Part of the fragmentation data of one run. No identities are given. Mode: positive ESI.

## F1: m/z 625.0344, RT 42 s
291.9390 / 2; 331.9533 / 3; 351.9607 / 3; 393.9700 / 4; 413.9774 / 3; 415.9739 / 3; 455.9875 / 3; 475.9933 / 5; 477.9904 / 8; 540.0048 / 14; 541.0065 / 4; 558.0160 / 5; 622.0291 / 100; 623.0315 / 37

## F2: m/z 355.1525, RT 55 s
112.9905 / 15; 115.0084 / 7; 131.0027 / 20; 133.0179 / 11; 149.0121 / 22; 151.0279 / 25; 163.0292 / 6; 165.0083 / 8; 165.0449 / 6; 167.0218 / 14; 169.0388 / 10; 171.0335 / 24; 173.0484 / 15; 174.0515 / 6; 189.0439 / 33; 191.0584 / 55; 192.0611 / 6; 207.0548 / 57; 209.0695 / 100; 210.0735 / 9; 219.0141 / 6; 219.0557 / 76; 220.0587 / 7; 221.0624 / 6; 225.0632 / 6; 237.0646 / 61; 238.0694 / 8; 307.1384 / 8

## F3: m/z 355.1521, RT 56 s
110.9824 / 6; 112.9918 / 20; 115.0079 / 21; 128.9899 / 5; 131.0030 / 11; 133.0160 / 11; 147.0364 / 6; 149.0119 / 14; 151.0287 / 23; 167.0238 / 29; 169.0393 / 15; 171.0325 / 31; 173.0495 / 27; 189.0443 / 37; 190.0469 / 8; 191.0583 / 67; 192.0647 / 9; 207.0555 / 62; 208.0589 / 16; 209.0699 / 100; 210.0758 / 8; 219.0539 / 75; 220.0562 / 10; 221.0603 / 6; 225.0684 / 6; 237.0650 / 56; 238.0705 / 14; 307.1436 / 13

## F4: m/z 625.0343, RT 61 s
287.9482 / 2; 289.9427 / 3; 290.9303 / 2; 331.9529 / 3; 393.9711 / 4; 413.9740 / 4; 415.9723 / 2; 455.9888 / 4; 475.9930 / 5; 477.9888 / 7; 540.0055 / 17; 541.0085 / 5; 558.0156 / 8; 622.0281 / 100; 623.0308 / 36

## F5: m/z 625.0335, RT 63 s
331.9545 / 4; 393.9703 / 4; 413.9751 / 3; 415.9730 / 3; 455.9877 / 3; 475.9931 / 5; 477.9883 / 6; 540.0045 / 14; 541.0055 / 3; 558.0163 / 5; 622.0281 / 100; 623.0307 / 30

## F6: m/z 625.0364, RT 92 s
289.9432 / 2; 331.9524 / 3; 351.9598 / 3; 393.9712 / 4; 413.9780 / 4; 415.9738 / 3; 455.9885 / 4; 475.9924 / 4; 477.9890 / 7; 540.0049 / 14; 541.0074 / 5; 558.0152 / 5; 622.0284 / 100; 623.0309 / 33

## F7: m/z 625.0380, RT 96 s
331.9529 / 3; 393.9691 / 5; 413.9789 / 3; 415.9721 / 3; 455.9855 / 4; 475.9941 / 4; 477.9879 / 6; 478.9871 / 2; 540.0050 / 13; 541.0068 / 4; 558.0153 / 4; 622.0279 / 100; 623.0301 / 31

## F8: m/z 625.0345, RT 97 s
331.9533 / 4; 393.9707 / 4; 413.9763 / 2; 415.9731 / 3; 455.9869 / 4; 475.9926 / 5; 477.9896 / 8; 540.0045 / 16; 541.0072 / 5; 558.0158 / 5; 622.0285 / 100; 623.0304 / 33

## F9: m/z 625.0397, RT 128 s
289.9419 / 2; 331.9523 / 3; 351.9604 / 2; 393.9695 / 5; 413.9740 / 3; 455.9891 / 2; 475.9952 / 4; 477.9884 / 6; 540.0054 / 14; 541.0070 / 4; 558.0156 / 5; 622.0286 / 100; 623.0305 / 33

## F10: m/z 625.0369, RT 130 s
289.9442 / 2; 291.9360 / 2; 331.9528 / 7; 351.9576 / 3; 393.9689 / 6; 413.9758 / 3; 415.9725 / 2; 455.9859 / 4; 475.9930 / 5; 477.9881 / 7; 540.0058 / 15; 541.0095 / 5; 558.0173 / 6; 559.0195 / 2; 622.0292 / 100; 623.0310 / 41

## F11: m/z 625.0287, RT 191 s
289.9415 / 2; 331.9537 / 5; 351.9599 / 2; 373.9648 / 2; 393.9715 / 5; 413.9726 / 5; 415.9712 / 3; 455.9858 / 3; 475.9925 / 4; 477.9865 / 8; 540.0052 / 16; 541.0096 / 5; 558.0137 / 6; 622.0293 / 100; 623.0306 / 40

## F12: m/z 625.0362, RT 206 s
331.9541 / 2; 351.9615 / 2; 393.9693 / 5; 413.9766 / 4; 415.9709 / 2; 455.9888 / 3; 475.9952 / 4; 477.9891 / 7; 540.0063 / 15; 541.0070 / 3; 558.0135 / 6; 622.0287 / 100; 623.0321 / 35

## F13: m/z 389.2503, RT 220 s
133.9675 / 13; 149.0245 / 13; 150.0240 / 6; 151.9792 / 6; 171.1188 / 8; 181.0511 / 6; 260.9226 / 6; 288.9374 / 7; 387.2792 / 6; 389.2523 / 100

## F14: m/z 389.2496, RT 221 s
111.0474 / 8; 149.0228 / 7; 241.1433 / 8; 260.1704 / 8; 283.1512 / 8; 305.0919 / 8; 308.8762 / 8; 331.2147 / 5; 387.2330 / 17; 389.2504 / 100

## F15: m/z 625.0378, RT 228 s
289.9451 / 3; 309.9485 / 2; 331.9543 / 3; 393.9700 / 5; 413.9762 / 3; 415.9740 / 3; 455.9854 / 5; 475.9929 / 4; 477.9876 / 7; 478.9903 / 2; 540.0060 / 18; 541.0085 / 4; 558.0148 / 6; 622.0286 / 100; 623.0309 / 37

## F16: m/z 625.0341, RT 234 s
287.9482 / 2; 289.9445 / 2; 331.9531 / 4; 393.9700 / 5; 413.9760 / 2; 415.9719 / 4; 455.9861 / 5; 475.9905 / 6; 477.9879 / 9; 540.0054 / 19; 541.0059 / 5; 558.0142 / 6; 559.0206 / 2; 622.0289 / 100; 623.0308 / 38

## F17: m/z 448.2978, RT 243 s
135.0855 / 23; 145.0175 / 24; 170.0941 / 24; 180.0719 / 32; 181.0861 / 22; 225.0470 / 23; 289.0967 / 32; 335.1887 / 20; 391.0036 / 23; 448.2981 / 100

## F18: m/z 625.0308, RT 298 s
331.9556 / 3; 351.9585 / 2; 393.9710 / 5; 413.9766 / 4; 415.9724 / 4; 455.9841 / 3; 457.9851 / 2; 475.9946 / 4; 477.9897 / 6; 540.0054 / 18; 541.0084 / 7; 558.0165 / 7; 559.0145 / 2; 622.0285 / 100; 623.0311 / 39

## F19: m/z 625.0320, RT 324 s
289.9464 / 2; 331.9561 / 2; 393.9697 / 4; 413.9760 / 4; 455.9848 / 4; 457.9865 / 2; 475.9904 / 5; 477.9880 / 6; 478.9886 / 2; 540.0055 / 14; 541.0061 / 6; 558.0135 / 5; 622.0280 / 100; 623.0312 / 31

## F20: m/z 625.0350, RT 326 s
269.9372 / 2; 289.9454 / 2; 290.9241 / 2; 331.9533 / 5; 393.9702 / 6; 413.9781 / 3; 415.9759 / 3; 455.9901 / 6; 457.9844 / 3; 475.9919 / 6; 477.9890 / 7; 540.0060 / 19; 541.0070 / 6; 558.0169 / 6; 622.0283 / 100; 623.0318 / 37

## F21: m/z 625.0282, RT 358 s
125.9923 / 3; 289.9427 / 2; 331.9540 / 3; 393.9702 / 6; 413.9757 / 4; 415.9723 / 6; 455.9867 / 4; 475.9964 / 5; 477.9875 / 10; 478.9876 / 3; 540.0048 / 19; 541.0076 / 6; 558.0156 / 6; 622.0279 / 100; 623.0311 / 37

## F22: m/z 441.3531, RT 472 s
95.0833 / 6; 109.0942 / 7; 151.1165 / 6; 158.9840 / 9; 174.0518 / 6; 177.0545 / 5; 184.8890 / 4; 221.0175 / 6; 439.2213 / 4; 441.3548 / 100

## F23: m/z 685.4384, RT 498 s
125.0246 / 7; 184.9847 / 7; 203.1223 / 5; 217.0739 / 6; 223.1014 / 5; 269.1282 / 7; 351.1455 / 7; 381.1942 / 6; 393.2320 / 7; 496.2748 / 6; 497.2695 / 6; 553.3337 / 8; 608.3996 / 7; 609.3930 / 5; 664.4540 / 8; 683.3378 / 4; 685.4352 / 100

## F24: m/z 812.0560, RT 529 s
87.0445 / 100; 88.0648 / 10; 99.0827 / 9; 117.0936 / 30; 137.0927 / 12; 145.0862 / 11; 175.1373 / 16; 192.1655 / 9; 203.1264 / 46; 221.1387 / 13; 226.0280 / 10; 233.1741 / 17; 255.1604 / 9; 261.1656 / 16; 267.0543 / 10; 279.1845 / 18; 283.1682 / 9; 287.6891 / 10; 288.1597 / 9; 291.2185 / 13; 329.1842 / 9; 359.1968 / 11; 542.3394 / 9; 590.3557 / 11; 591.3870 / 9; 737.5094 / 10; 809.6639 / 14; 812.0541 / 16

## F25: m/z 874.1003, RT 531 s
99.0846 / 15; 113.0607 / 15; 117.0907 / 32; 162.8310 / 17; 173.1097 / 15; 175.1328 / 17; 193.0886 / 16; 211.0977 / 15; 226.9481 / 14; 233.1726 / 43; 244.1618 / 15; 313.2063 / 19; 327.1711 / 14; 371.2428 / 25; 408.3046 / 16; 414.9387 / 14; 447.2930 / 17; 457.3724 / 17; 462.7844 / 18; 487.3349 / 13; 505.3384 / 23; 529.3765 / 14; 545.1859 / 14; 567.4108 / 16; 621.4039 / 15; 679.4537 / 23; 737.4877 / 12; 874.0988 / 100

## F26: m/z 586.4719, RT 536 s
97.0633 / 11; 152.0555 / 9; 166.1000 / 7; 193.0887 / 10; 210.9960 / 6; 217.1208 / 8; 221.9005 / 9; 267.2274 / 7; 323.9303 / 11; 438.7961 / 9; 475.9860 / 5; 554.3660 / 8; 558.0002 / 10; 563.3729 / 7; 583.4086 / 7; 584.3105 / 6; 586.4716 / 100

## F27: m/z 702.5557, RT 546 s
137.0882 / 2; 177.1127 / 3; 180.0774 / 2; 197.0761 / 2; 235.1451 / 2; 251.1221 / 2; 267.0902 / 2; 269.1870 / 2; 282.8186 / 2; 295.8949 / 3; 300.1613 / 2; 303.1289 / 2; 310.8898 / 2; 339.2358 / 2; 391.0669 / 2; 413.1722 / 2; 425.2039 / 2; 443.2502 / 2; 456.2108 / 2; 457.7995 / 2; 487.4116 / 3; 533.3442 / 2; 583.8901 / 3; 587.6254 / 2; 641.5526 / 2; 690.4453 / 2; 700.3381 / 1; 702.5562 / 100

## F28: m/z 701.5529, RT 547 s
222.1113 / 1; 701.5536 / 100

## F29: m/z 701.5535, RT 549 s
701.5538 / 100

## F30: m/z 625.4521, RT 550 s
117.0920 / 6; 118.0937 / 5; 170.0335 / 5; 211.0917 / 9; 233.1721 / 10; 242.8506 / 4; 292.2205 / 4; 313.1979 / 5; 323.1352 / 5; 331.9572 / 8; 331.9978 / 6; 351.9586 / 6; 371.2410 / 10; 393.9728 / 14; 409.2832 / 5; 431.2824 / 5; 455.9862 / 6; 456.9746 / 5; 477.9963 / 8; 540.0118 / 14; 541.0040 / 10; 558.0181 / 9; 559.0256 / 7; 561.3613 / 7; 584.3954 / 7; 621.9467 / 6; 622.0298 / 100; 623.0302 / 35

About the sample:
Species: Homo sapiens
MS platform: maXis
Sample: time: lab visit; material: axilla skin swab; clinical group: transplant recipients, chronic illness; method: reverse phase C18, ESI positive, maXis Impact HD; treatment: immunosuppressant therapy after organ transplant; extract: methanol 100%; side: Left
Title: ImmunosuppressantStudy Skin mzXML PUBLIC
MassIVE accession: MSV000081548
